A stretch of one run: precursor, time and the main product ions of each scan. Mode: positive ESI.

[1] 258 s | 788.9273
159.092 40 | 172.070 23 | 203.102 21 | 245.186 40 | 286.112 24 | 506.270 31 | 619.357 21 | 666.840 26 | 704.445 24 | 723.379 51 | 723.878 32 | 724.382 21 | 732.437 100 | 733.447 31

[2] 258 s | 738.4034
159.092 43 | 172.071 27 | 200.137 31 | 221.128 31 | 245.185 45 | 405.224 47 | 501.280 23 | 518.307 23 | 603.393 37 | 616.312 22 | 631.391 100 | 632.391 30 | 672.855 49 | 673.359 31

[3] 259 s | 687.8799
120.082 33 | 159.090 96 | 172.071 38 | 240.133 31 | 245.185 36 | 287.150 100 | 304.174 53 | 400.234 65 | 417.262 28 | 502.346 45 | 530.346 94 | 531.343 33 | 622.331 45 | 622.832 26

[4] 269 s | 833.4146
120.080 24 | 131.080 21 | 141.101 21 | 159.076 37 | 169.096 23 | 258.144 100 | 317.144 22 | 426.232 37 | 499.254 22 | 517.268 21 | 598.317 23 | 683.375 19 | 730.372 19 | 812.418 48

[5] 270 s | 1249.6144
258.141 67 | 368.160 20 | 386.165 10 | 426.233 40 | 427.234 13 | 481.237 13 | 499.243 22 | 517.260 22 | 554.327 17 | 570.321 10 | 598.325 16 | 616.323 24 | 730.376 14 | 1249.617 100

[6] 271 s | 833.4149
120.082 30 | 129.102 21 | 159.078 23 | 169.098 16 | 200.139 15 | 258.144 100 | 259.147 21 | 262.116 17 | 386.170 21 | 426.233 31 | 499.251 18 | 554.322 18 | 683.363 18 | 812.416 25

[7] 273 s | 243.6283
99.064 9 | 116.049 8 | 144.043 13 | 147.043 5 | 155.081 8 | 172.039 24 | 181.085 11 | 182.093 15 | 183.102 88 | 184.105 22 | 196.109 10 | 197.117 100 | 198.123 16 | 200.105 11

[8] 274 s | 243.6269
92.053 8 | 99.062 8 | 116.049 10 | 144.044 17 | 163.060 7 | 172.038 19 | 181.088 7 | 182.094 20 | 183.102 100 | 184.106 15 | 196.111 6 | 197.118 99 | 198.121 24 | 200.105 6

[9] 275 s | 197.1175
102.042 8 | 136.051 9 | 142.077 9 | 154.074 14 | 155.083 57 | 166.076 10 | 168.093 9 | 176.977 8 | 180.075 7 | 181.086 41 | 182.094 53 | 183.100 11 | 195.103 19 | 197.117 100

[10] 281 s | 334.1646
105.033 8 | 149.059 27 | 150.061 4 | 182.095 9 | 183.101 100 | 184.107 19 | 196.111 3 | 197.117 18 | 198.121 4

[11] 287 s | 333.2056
79.058 5 | 91.055 6 | 105.035 11 | 121.065 13 | 149.058 100 | 150.061 9 | 153.064 8 | 183.119 6 | 201.137 5 | 268.103 6 | 269.189 11 | 313.201 6 | 331.210 38 | 333.206 9

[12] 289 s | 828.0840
120.080 32 | 129.102 21 | 131.081 22 | 159.075 24 | 169.097 21 | 200.139 19 | 240.134 20 | 258.144 100 | 426.234 46 | 517.260 20 | 554.330 22 | 683.376 25 | 812.415 38 | 813.413 21

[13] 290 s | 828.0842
120.081 49 | 129.100 39 | 159.077 24 | 169.095 53 | 200.138 27 | 240.135 37 | 258.144 100 | 259.147 34 | 317.145 24 | 386.167 36 | 426.232 39 | 554.328 26 | 598.317 27 | 812.410 39

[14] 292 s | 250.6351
79.056 6 | 97.994 6 | 105.071 11 | 106.068 8 | 107.089 6 | 133.099 7 | 135.079 10 | 164.070 7 | 167.084 7 | 172.039 7 | 182.093 9 | 183.101 7 | 197.117 100 | 211.132 19

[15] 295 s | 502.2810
196.112 11 | 197.118 100 | 198.121 18 | 210.126 4 | 211.133 88 | 212.136 13 | 487.252 4 | 502.279 58

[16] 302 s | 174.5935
86.032 10 | 93.077 13 | 98.054 100 | 106.072 23 | 109.054 10 | 120.044 39 | 137.047 30 | 138.052 15 | 153.068 11 | 154.076 34 | 155.083 99 | 166.074 42 | 167.087 32 | 168.095 10

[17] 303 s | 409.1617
105.067 9 | 121.098 9 | 147.114 7 | 155.083 11 | 197.129 11 | 215.051 8 | 225.160 14 | 253.080 7 | 255.056 8 | 311.192 8 | 353.249 9 | 354.245 8 | 355.253 11 | 409.161 100

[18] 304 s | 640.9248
86.098 21 | 110.072 24 | 129.103 49 | 141.103 16 | 187.143 25 | 201.121 100 | 230.149 26 | 240.134 19 | 243.132 16 | 246.107 20 | 248.159 19 | 273.113 16 | 341.183 17 | 454.264 16

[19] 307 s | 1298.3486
120.081 37 | 138.055 65 | 168.065 41 | 204.085 73 | 258.143 100 | 270.106 42 | 290.085 62 | 308.099 32 | 366.137 45 | 426.232 40 | 549.196 42 | 567.203 90 | 568.211 34 | 812.411 42

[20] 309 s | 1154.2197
120.080 20 | 121.027 11 | 138.054 35 | 168.066 35 | 186.073 25 | 197.046 13 | 204.085 100 | 216.102 13 | 290.086 54 | 294.138 18 | 308.098 13 | 366.138 37 | 367.144 16 | 673.220 17

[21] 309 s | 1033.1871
120.081 65 | 129.104 31 | 138.054 95 | 168.065 59 | 173.132 23 | 186.074 47 | 204.085 100 | 258.143 79 | 290.085 68 | 366.139 54 | 426.234 28 | 673.231 23 | 683.376 21 | 812.404 20

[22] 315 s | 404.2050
91.056 4 | 93.070 16 | 103.053 3 | 105.070 100 | 106.073 12 | 111.044 7 | 121.064 73 | 122.068 7 | 129.054 10

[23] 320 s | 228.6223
106.065 7 | 128.060 5 | 129.033 7 | 163.064 8 | 166.076 33 | 167.080 13 | 170.093 5 | 174.051 7 | 181.082 7 | 182.095 15 | 183.102 100 | 184.104 11 | 185.108 8 | 199.070 29

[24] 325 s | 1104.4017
169.095 33 | 217.081 66 | 228.130 35 | 235.091 31 | 243.133 27 | 259.092 36 | 282.184 49 | 315.130 28 | 340.153 30 | 358.156 31 | 411.217 36 | 516.265 100 | 726.341 29 | 857.424 25

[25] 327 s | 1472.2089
169.096 62 | 259.095 67 | 369.181 39 | 411.222 45 | 487.207 45 | 516.264 100 | 613.243 35 | 714.366 37 | 726.332 72 | 744.334 46 | 857.421 49 | 858.424 43 | 970.511 57 | 1472.194 42

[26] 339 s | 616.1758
498.149 3 | 555.167 3 | 557.162 42 | 558.165 14 | 559.170 3 | 614.180 7 | 616.175 100

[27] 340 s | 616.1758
498.149 3 | 555.166 3 | 557.162 50 | 558.166 16 | 559.169 3 | 614.179 6 | 616.176 100

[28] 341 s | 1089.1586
120.080 67 | 169.096 31 | 258.142 83 | 270.106 44 | 355.123 35 | 426.233 53 | 549.191 28 | 554.329 30 | 567.203 100 | 568.208 33 | 616.176 45 | 698.247 26 | 812.416 43 | 1039.542 31

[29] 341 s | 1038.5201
120.081 32 | 243.107 35 | 361.181 43 | 473.694 24 | 474.263 40 | 509.204 26 | 565.752 32 | 587.348 35 | 622.301 26 | 688.397 100 | 689.404 27 | 801.486 70 | 802.478 33 | 914.564 24

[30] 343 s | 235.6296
146.057 5 | 147.046 4 | 163.062 4 | 166.073 4 | 169.087 5 | 181.087 7 | 182.096 11 | 183.101 100 | 184.106 19 | 197.118 30 | 198.120 4

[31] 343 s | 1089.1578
120.080 84 | 213.088 25 | 258.143 90 | 270.107 29 | 385.133 20 | 426.232 39 | 549.190 31 | 554.327 27 | 567.203 100 | 568.202 29 | 616.180 67 | 617.175 37 | 698.245 20 | 812.409 32

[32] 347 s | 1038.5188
120.082 30 | 173.128 40 | 361.181 54 | 474.266 64 | 509.205 29 | 565.748 28 | 566.256 40 | 587.352 51 | 622.290 31 | 688.396 100 | 689.400 37 | 801.479 98 | 802.486 35 | 1017.408 39

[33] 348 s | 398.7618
163.018 13 | 184.073 10 | 216.978 10 | 224.104 7 | 295.192 10 | 296.300 9 | 313.205 11 | 319.197 33 | 331.211 11 | 337.205 100 | 338.207 9 | 339.206 9 | 355.216 12 | 356.208 10

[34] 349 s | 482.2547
109.064 3 | 181.086 4 | 184.071 4 | 196.111 10 | 197.117 100 | 198.119 12 | 210.122 7 | 211.132 97 | 212.137 18 | 213.138 4 | 277.180 3 | 467.225 4 | 482.254 56

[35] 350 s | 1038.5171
173.125 18 | 228.132 26 | 240.133 34 | 361.180 32 | 474.267 33 | 509.209 46 | 566.250 18 | 587.351 21 | 688.396 100 | 689.395 23 | 741.845 21 | 801.482 63 | 802.490 31 | 815.284 19

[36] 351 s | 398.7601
120.969 7 | 124.999 11 | 163.012 11 | 216.978 7 | 296.295 23 | 297.293 8 | 319.191 44 | 320.201 9 | 331.212 12 | 337.201 100 | 338.206 17 | 355.216 25 | 356.220 9 | 379.306 6

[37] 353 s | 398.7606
125.001 14 | 184.074 18 | 216.978 16 | 296.292 29 | 297.295 12 | 319.192 47 | 320.198 12 | 322.219 9 | 331.211 11 | 337.205 100 | 338.209 35 | 349.221 10 | 355.215 25 | 356.222 9

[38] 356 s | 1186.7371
184.072 50 | 240.133 37 | 243.107 73 | 361.181 68 | 474.268 76 | 490.295 37 | 509.213 68 | 509.708 44 | 587.351 74 | 622.297 50 | 688.400 100 | 689.402 52 | 801.483 89 | 1017.415 52

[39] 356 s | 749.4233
184.073 8 | 335.221 15 | 337.106 31 | 338.105 6 | 437.195 100 | 438.198 19 | 439.199 4

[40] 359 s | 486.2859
196.112 13 | 197.118 100 | 198.120 14 | 210.126 5 | 211.133 55 | 212.138 8 | 486.287 38

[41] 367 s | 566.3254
104.108 17 | 125.000 6 | 184.073 100 | 185.074 5 | 566.324 11

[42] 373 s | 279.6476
104.106 14 | 125.000 56 | 136.932 14 | 162.946 9 | 165.007 13 | 172.952 10 | 180.959 11 | 181.025 15 | 184.074 100 | 190.962 41 | 198.968 20 | 216.980 29 | 228.977 11 | 240.102 30

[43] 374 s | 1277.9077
184.073 100 | 185.076 5 | 520.342 28 | 521.346 8 | 758.573 31 | 759.577 13 | 1277.907 16

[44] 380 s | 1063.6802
104.108 15 | 184.074 39 | 502.333 5 | 520.343 100 | 521.347 24 | 522.349 4 | 526.332 5 | 542.325 4 | 544.343 94 | 545.347 26 | 546.350 5 | 1063.680 32

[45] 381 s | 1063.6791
104.108 20 | 184.074 47 | 483.250 6 | 502.331 6 | 520.342 100 | 521.346 25 | 522.350 4 | 526.331 5 | 542.325 11 | 543.327 4 | 544.343 93 | 545.346 27 | 546.349 5 | 1063.678 22

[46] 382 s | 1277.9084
104.109 5 | 184.073 100 | 185.076 5 | 520.342 48 | 521.345 11 | 542.324 3 | 758.574 36 | 759.577 18 | 760.582 4 | 1277.906 17

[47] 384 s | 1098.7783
146.981 22 | 184.075 5 | 575.507 5 | 597.490 19 | 598.494 12 | 599.497 5 | 721.485 31 | 722.488 19 | 723.495 10 | 780.555 100 | 781.557 41 | 782.567 26 | 783.572 11

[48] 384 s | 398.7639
125.002 16 | 163.015 27 | 184.073 18 | 241.099 6 | 296.294 26 | 313.203 8 | 319.193 29 | 320.199 12 | 331.216 14 | 337.205 100 | 338.209 25 | 339.216 6 | 355.218 15 | 356.218 7

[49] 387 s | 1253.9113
184.074 100 | 185.076 6 | 496.344 23 | 497.347 7 | 758.576 23 | 759.577 11 | 760.585 4 | 780.560 3 | 1253.916 12

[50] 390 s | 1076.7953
146.983 12 | 575.508 5 | 597.490 17 | 598.496 6 | 721.484 28 | 722.488 12 | 723.493 3 | 780.557 100 | 781.561 44 | 782.565 13

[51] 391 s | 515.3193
104.108 25 | 146.982 12 | 184.075 4 | 216.979 4 | 313.276 23 | 459.252 100 | 460.256 6 | 478.334 9

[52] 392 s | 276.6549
104.107 38 | 112.988 16 | 125.002 22 | 131.003 14 | 136.934 19 | 162.951 13 | 180.958 17 | 184.074 100 | 190.965 52 | 192.957 23 | 198.967 15 | 210.968 18 | 216.981 60 | 228.980 18

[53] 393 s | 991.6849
104.109 22 | 184.075 44 | 185.077 3 | 478.334 19 | 479.337 5 | 496.346 100 | 497.348 72 | 498.351 11 | 510.361 4 | 599.446 3 | 991.684 32

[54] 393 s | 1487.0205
104.108 5 | 184.075 8 | 478.334 3 | 496.345 100 | 497.349 25 | 498.352 4 | 991.683 54 | 992.686 27 | 993.689 8

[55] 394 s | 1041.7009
104.109 16 | 184.075 48 | 478.335 6 | 496.344 100 | 497.348 26 | 498.350 4 | 518.326 4 | 528.352 4 | 546.361 95 | 547.366 25 | 548.366 5 | 1041.698 23

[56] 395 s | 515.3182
104.108 29 | 146.983 16 | 184.074 6 | 216.978 3 | 313.276 31 | 415.221 4 | 459.253 100 | 460.255 6 | 478.336 7 | 515.319 3

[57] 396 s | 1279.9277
184.074 100 | 185.077 5 | 522.357 21 | 523.362 6 | 758.573 28 | 759.578 14 | 780.554 5 | 1279.925 13

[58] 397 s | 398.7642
125.000 9 | 163.017 17 | 184.073 14 | 216.977 4 | 296.295 23 | 297.300 7 | 313.211 5 | 319.196 31 | 320.200 10 | 331.218 14 | 337.206 100 | 338.210 19 | 355.218 26 | 357.231 5

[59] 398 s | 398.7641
125.001 17 | 163.016 17 | 181.022 5 | 184.073 13 | 216.981 8 | 296.298 16 | 313.211 5 | 319.198 35 | 320.197 6 | 331.214 16 | 337.206 100 | 338.213 19 | 339.210 8 | 355.217 25

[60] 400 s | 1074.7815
104.110 6 | 146.983 15 | 184.073 14 | 383.194 7 | 544.336 9 | 575.509 12 | 597.489 36 | 598.494 5 | 721.480 53 | 722.492 11 | 758.570 6 | 780.560 100 | 781.559 31 | 782.566 13

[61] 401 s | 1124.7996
146.983 14 | 485.267 3 | 544.341 4 | 575.505 6 | 597.492 21 | 598.498 10 | 721.486 31 | 722.492 12 | 723.500 3 | 780.560 100 | 781.566 44 | 782.570 10

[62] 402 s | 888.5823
104.109 18 | 146.982 4 | 341.310 5 | 485.267 73 | 486.272 18 | 487.269 3 | 544.342 100 | 545.346 27 | 546.345 4 | 627.541 9 | 628.538 5

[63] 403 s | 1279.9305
104.109 5 | 184.075 100 | 185.077 6 | 522.361 52 | 523.365 15 | 524.368 3 | 758.579 45 | 759.581 18 | 760.586 6 | 1279.931 23

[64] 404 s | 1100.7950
146.982 14 | 575.511 5 | 597.490 18 | 598.495 7 | 721.483 30 | 722.487 12 | 723.497 4 | 780.558 100 | 781.562 40 | 782.565 12

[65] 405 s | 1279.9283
104.108 6 | 184.074 100 | 185.074 7 | 504.345 4 | 522.360 35 | 523.363 11 | 758.574 34 | 759.578 15 | 760.581 6 | 780.559 5 | 781.558 4 | 1279.929 14

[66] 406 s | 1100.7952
146.982 12 | 184.073 6 | 575.501 5 | 597.487 20 | 598.490 6 | 721.479 23 | 722.492 10 | 723.488 3 | 780.557 100 | 781.561 37 | 782.559 15

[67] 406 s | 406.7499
124.997 17 | 163.016 74 | 174.993 18 | 181.028 20 | 184.074 70 | 319.195 41 | 331.140 17 | 331.218 23 | 333.148 51 | 335.168 52 | 337.207 100 | 338.206 15 | 353.177 18 | 355.218 16

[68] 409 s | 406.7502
86.100 35 | 125.000 27 | 163.015 78 | 184.074 54 | 283.265 21 | 319.196 55 | 331.144 22 | 333.151 41 | 334.177 35 | 335.168 100 | 336.168 27 | 337.205 99 | 351.170 22 | 355.219 29

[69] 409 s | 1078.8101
146.982 13 | 575.507 6 | 576.507 3 | 597.488 22 | 598.491 8 | 721.482 30 | 722.490 15 | 723.493 5 | 780.556 100 | 781.557 33 | 782.562 12

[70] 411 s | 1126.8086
146.982 14 | 184.074 7 | 532.347 4 | 533.343 4 | 575.506 11 | 597.488 28 | 598.492 6 | 721.483 23 | 722.485 14 | 723.486 6 | 758.575 5 | 780.558 100 | 781.558 55 | 782.573 12

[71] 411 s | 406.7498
125.000 63 | 163.016 60 | 184.076 60 | 225.044 39 | 319.196 41 | 331.133 25 | 333.151 74 | 334.168 32 | 335.165 81 | 336.172 41 | 337.208 100 | 338.207 33 | 351.165 22 | 355.216 23

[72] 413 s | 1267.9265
104.108 8 | 184.074 100 | 185.077 6 | 508.380 27 | 509.380 9 | 510.358 38 | 511.364 8 | 758.575 42 | 759.580 18 | 760.580 6 | 1265.938 7 | 1267.930 17

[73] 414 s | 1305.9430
104.107 5 | 184.074 100 | 185.078 8 | 548.376 42 | 549.375 15 | 758.577 34 | 759.580 21 | 760.582 6 | 780.562 5 | 1305.938 14

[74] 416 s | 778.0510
86.098 5 | 146.982 80 | 164.993 7 | 184.073 28 | 465.239 5 | 478.331 14 | 502.334 19 | 575.507 43 | 576.512 14 | 597.489 100 | 598.491 25 | 721.483 74 | 722.485 19 | 778.052 5

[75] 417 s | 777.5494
146.982 93 | 164.995 10 | 184.074 55 | 185.078 7 | 465.242 9 | 478.331 25 | 502.331 28 | 575.507 71 | 576.509 14 | 597.489 100 | 598.493 24 | 721.482 89 | 722.485 19 | 777.553 9

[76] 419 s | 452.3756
85.029 31 | 144.102 13 | 145.100 7 | 149.132 8 | 157.049 7 | 184.075 10 | 228.237 13 | 239.127 9 | 331.218 7 | 335.167 7 | 337.205 11 | 347.183 7 | 393.293 7 | 452.376 100

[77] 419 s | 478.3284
147.118 2 | 173.130 2 | 219.168 2 | 228.232 2 | 250.215 1 | 292.131 2 | 302.191 2 | 319.188 2 | 337.203 2 | 359.187 2 | 434.267 7 | 448.285 2 | 450.288 4 | 478.323 100

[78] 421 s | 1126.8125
146.981 14 | 184.076 10 | 575.508 4 | 597.493 23 | 598.496 9 | 721.480 26 | 722.485 10 | 723.497 4 | 758.567 3 | 759.582 4 | 780.557 100 | 781.563 34 | 782.567 10

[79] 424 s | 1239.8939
184.074 100 | 185.077 5 | 758.574 54 | 759.578 25 | 760.580 6

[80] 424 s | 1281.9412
184.074 100 | 185.077 6 | 524.374 27 | 525.377 7 | 758.574 32 | 759.578 15 | 760.581 3 | 1281.940 19

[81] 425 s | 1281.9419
184.074 100 | 185.077 5 | 524.374 25 | 525.378 7 | 758.574 28 | 759.579 13 | 760.581 3 | 1281.942 15

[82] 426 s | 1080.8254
146.981 25 | 184.073 7 | 478.336 4 | 502.334 5 | 575.508 8 | 597.490 24 | 598.487 14 | 721.483 41 | 722.491 13 | 723.486 4 | 758.578 4 | 780.554 100 | 781.561 50 | 782.558 17

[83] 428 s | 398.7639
86.099 4 | 125.000 14 | 163.016 16 | 184.072 7 | 216.977 6 | 296.295 8 | 319.196 35 | 320.197 7 | 331.218 13 | 337.206 100 | 338.211 21 | 339.207 5 | 355.215 23 | 356.215 5

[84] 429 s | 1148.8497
146.982 7 | 184.074 100 | 185.079 4 | 575.515 4 | 597.485 8 | 598.492 6 | 721.484 19 | 722.480 11 | 758.576 29 | 759.579 17 | 760.566 5 | 780.556 68 | 781.557 26 | 782.562 9

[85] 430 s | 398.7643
125.001 9 | 163.016 16 | 181.029 4 | 184.075 16 | 296.295 9 | 313.205 5 | 319.197 29 | 320.197 4 | 331.217 16 | 337.207 100 | 338.210 26 | 339.217 5 | 355.218 19 | 356.222 4

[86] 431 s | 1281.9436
104.108 4 | 184.074 100 | 185.078 5 | 524.375 56 | 525.378 15 | 758.576 53 | 759.579 23 | 760.584 6 | 1281.943 32

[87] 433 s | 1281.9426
104.108 4 | 184.074 100 | 185.077 5 | 524.374 55 | 525.378 14 | 758.575 51 | 759.578 21 | 760.583 5 | 1281.941 27

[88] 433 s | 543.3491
104.108 27 | 146.982 16 | 341.307 23 | 443.260 3 | 487.282 100 | 488.285 7 | 506.367 4

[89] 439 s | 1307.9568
104.107 5 | 184.074 100 | 185.078 6 | 550.391 49 | 551.393 12 | 758.575 42 | 759.578 18 | 760.581 4 | 1307.958 22

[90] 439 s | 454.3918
85.027 6 | 85.051 5 | 104.110 5 | 123.080 5 | 135.117 12 | 144.102 23 | 163.014 7 | 167.141 7 | 184.072 8 | 255.161 9 | 283.189 7 | 335.177 9 | 396.316 5 | 454.393 100

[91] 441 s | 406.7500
125.000 49 | 163.015 91 | 170.993 19 | 181.028 22 | 184.072 75 | 185.010 23 | 189.007 21 | 319.194 37 | 333.152 50 | 334.170 35 | 335.170 100 | 337.204 97 | 351.164 23 | 353.182 20

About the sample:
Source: Mus musculus
Mass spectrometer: impact
This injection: extract: methanol-water (1:1); material: caecum tissue; method: C18 RP-UHPLC, Bruker Maxis Impact, positive ESI; health: colorectal cancer
Study: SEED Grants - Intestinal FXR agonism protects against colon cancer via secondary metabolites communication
